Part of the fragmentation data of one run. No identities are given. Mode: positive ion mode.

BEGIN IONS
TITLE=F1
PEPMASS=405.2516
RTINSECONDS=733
196.114 100
181.089 78
178.079 71
293.132 51
293.159 43
149.024 34
284.265 34
192.031 31
191.099 30
178.059 28
167.076 27
220.115 27
194.092 26
328.213 25
END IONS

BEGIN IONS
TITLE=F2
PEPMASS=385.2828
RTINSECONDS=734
172.114 100
318.240 30
174.000 22
201.937 17
383.312 17
294.312 17
255.228 16
383.273 15
155.001 15
244.038 14
324.322 13
217.067 13
243.193 13
254.253 13
END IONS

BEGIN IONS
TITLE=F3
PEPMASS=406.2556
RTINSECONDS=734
406.255 100
196.114 18
179.082 7
165.063 5
294.139 5
181.087 5
228.048 4
152.107 3
295.131 3
178.086 3
255.055 3
334.181 3
219.085 3
159.124 2
END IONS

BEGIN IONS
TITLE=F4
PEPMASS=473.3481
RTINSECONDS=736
473.344 100
471.106 73
172.116 45
173.118 6
286.033 5
471.381 5
174.111 4
288.036 3
268.022 2
END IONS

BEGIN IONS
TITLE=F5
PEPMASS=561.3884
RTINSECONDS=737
559.474 100
559.418 94
320.265 82
259.886 41
249.068 41
265.040 38
331.198 37
305.244 36
144.985 35
162.069 35
146.088 33
405.181 33
214.166 32
389.010 31
END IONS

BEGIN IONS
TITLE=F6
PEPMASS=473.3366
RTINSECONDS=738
172.116 100
473.343 97
173.119 15
174.114 6
471.373 4
471.100 4
286.036 3
288.033 3
END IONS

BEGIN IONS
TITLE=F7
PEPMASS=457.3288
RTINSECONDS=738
455.358 100
313.158 97
255.229 79
329.071 66
455.309 64
168.996 63
320.262 57
326.179 57
329.102 57
177.125 56
397.275 55
410.758 55
319.106 53
146.094 52
END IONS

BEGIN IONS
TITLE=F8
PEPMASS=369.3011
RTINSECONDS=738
324.329 100
325.327 23
369.301 21
158.095 11
283.264 10
198.183 10
324.277 6
182.114 5
309.141 5
161.095 5
157.102 5
232.091 5
321.127 5
285.300 5
END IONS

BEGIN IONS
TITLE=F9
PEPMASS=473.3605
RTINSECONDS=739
172.115 100
173.117 13
174.114 6
471.106 5
288.034 3
471.387 3
471.355 3
END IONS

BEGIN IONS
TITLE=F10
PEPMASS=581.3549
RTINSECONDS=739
579.339 100
579.375 93
200.094 84
398.377 57
205.078 53
372.891 53
341.301 52
511.404 51
256.108 49
273.191 48
561.616 48
174.008 47
371.199 46
368.191 44
END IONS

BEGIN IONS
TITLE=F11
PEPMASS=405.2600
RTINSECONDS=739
405.262 100
196.113 13
403.240 2
171.059 1
155.073 1
403.375 1
403.337 1
320.249 1
391.346 1
197.114 1
403.201 1
312.972 1
360.321 1
391.176 1
END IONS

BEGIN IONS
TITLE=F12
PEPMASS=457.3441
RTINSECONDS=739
457.349 100
455.334 5
320.259 3
183.098 2
193.152 1
162.127 1
173.033 1
258.139 1
334.253 1
386.975 1
283.136 1
441.095 1
207.010 1
318.240 1
END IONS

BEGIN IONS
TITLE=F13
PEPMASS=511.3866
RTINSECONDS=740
283.267 100
509.348 100
256.270 94
172.120 93
509.401 86
509.305 60
257.273 52
190.872 46
316.144 42
177.112 41
258.181 38
312.295 35
167.028 33
218.808 33
END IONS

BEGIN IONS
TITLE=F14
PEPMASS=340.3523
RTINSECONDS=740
254.034 100
303.170 76
296.334 74
338.307 74
228.242 70
172.169 67
214.097 67
170.169 65
171.009 64
219.225 59
163.148 58
214.203 58
256.043 55
242.198 53
END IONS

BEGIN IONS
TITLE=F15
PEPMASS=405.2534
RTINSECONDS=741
293.131 100
180.084 74
178.075 60
196.112 43
179.083 38
181.089 38
390.215 37
172.117 23
167.083 22
196.136 21
155.064 20
292.120 19
182.094 19
284.267 19
END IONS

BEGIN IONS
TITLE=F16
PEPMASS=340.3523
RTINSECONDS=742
340.357 100
226.013 10
184.168 8
228.041 8
176.039 7
159.085 6
170.159 6
214.229 6
298.048 6
165.152 6
173.090 6
163.145 6
158.019 5
186.203 5
END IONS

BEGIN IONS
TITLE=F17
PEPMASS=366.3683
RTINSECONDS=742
324.319 100
324.349 57
149.132 25
268.297 24
164.147 23
150.101 23
284.298 23
298.308 22
172.129 22
244.094 21
195.082 16
312.024 16
316.699 16
326.357 16
END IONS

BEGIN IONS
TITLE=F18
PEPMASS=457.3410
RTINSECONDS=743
457.346 100
455.372 4
319.233 3
253.121 3
320.253 3
386.279 2
195.998 2
321.263 2
332.244 2
313.161 2
369.242 2
251.216 2
399.172 2
214.144 2
END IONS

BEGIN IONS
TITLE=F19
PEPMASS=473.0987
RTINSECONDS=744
172.115 100
173.119 11
471.105 5
174.115 4
286.035 3
288.033 2
473.101 2
471.366 2
END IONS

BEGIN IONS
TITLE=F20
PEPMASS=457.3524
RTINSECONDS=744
457.352 100
455.358 4
455.197 2
205.004 2
331.136 1
383.306 1
321.263 1
455.782 1
320.285 1
429.145 1
334.259 1
195.143 1
232.945 1
389.259 1
END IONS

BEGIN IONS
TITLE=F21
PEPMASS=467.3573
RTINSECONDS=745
172.117 100
286.031 11
229.046 8
221.016 5
465.264 4
465.360 4
465.334 4
161.010 3
205.001 3
286.087 3
200.203 3
228.035 3
281.065 3
218.066 3
END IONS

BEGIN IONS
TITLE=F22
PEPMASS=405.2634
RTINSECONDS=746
405.262 100
196.117 9
180.086 7
293.132 6
197.122 3
293.167 2
155.067 2
318.237 2
276.127 2
182.053 2
272.133 2
364.931 2
292.109 2
211.134 2
END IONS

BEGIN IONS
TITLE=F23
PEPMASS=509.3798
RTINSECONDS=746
507.328 100
509.382 37
334.235 12
172.108 11
461.279 8
146.071 7
247.158 7
293.063 7
256.254 6
158.970 6
330.009 6
259.052 6
173.866 6
397.261 6
END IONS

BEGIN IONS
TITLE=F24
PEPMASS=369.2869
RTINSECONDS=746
324.327 100
325.330 31
356.222 12
158.097 12
199.201 10
367.204 10
326.327 9
191.157 8
END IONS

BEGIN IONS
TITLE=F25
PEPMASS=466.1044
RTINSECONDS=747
464.307 100
172.115 90
205.000 65
466.110 33
216.991 30
231.038 28
247.054 26
314.137 26
330.197 26
215.012 26
189.016 25
233.029 25
241.027 21
261.062 21
END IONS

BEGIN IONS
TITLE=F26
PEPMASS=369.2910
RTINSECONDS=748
324.326 100
325.326 18
283.289 14
283.255 12
210.187 10
239.160 9
355.237 9
185.116 8
184.105 8
267.272 8
271.162 7
324.382 7
174.146 7
158.093 6
END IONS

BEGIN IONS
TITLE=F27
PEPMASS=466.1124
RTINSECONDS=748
172.116 100
464.343 45
464.301 41
221.016 33
463.305 33
205.010 24
207.000 23
332.233 20
247.055 18
281.054 18
295.065 17
191.997 17
192.989 17
219.020 16
END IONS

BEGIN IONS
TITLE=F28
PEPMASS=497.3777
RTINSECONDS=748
497.381 100
495.319 41
495.370 22
273.167 10
184.983 9
318.790 9
238.957 8
184.898 7
438.250 7
436.153 7
495.507 7
268.289 6
318.239 6
253.099 6
END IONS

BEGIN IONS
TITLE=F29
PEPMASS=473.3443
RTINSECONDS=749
172.116 100
473.345 85
173.119 18
471.101 5
174.111 4
471.382 3
END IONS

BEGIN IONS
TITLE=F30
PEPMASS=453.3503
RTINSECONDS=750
451.288 100
451.338 34
173.144 21
255.066 21
339.218 20
255.170 17
164.078 15
450.302 15
437.217 14
451.245 13
224.172 12
340.150 12
212.244 12
238.157 12
END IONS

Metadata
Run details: run type: blank
Data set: 20200311 Pseudomonas psychrophila sp JB418 MS2
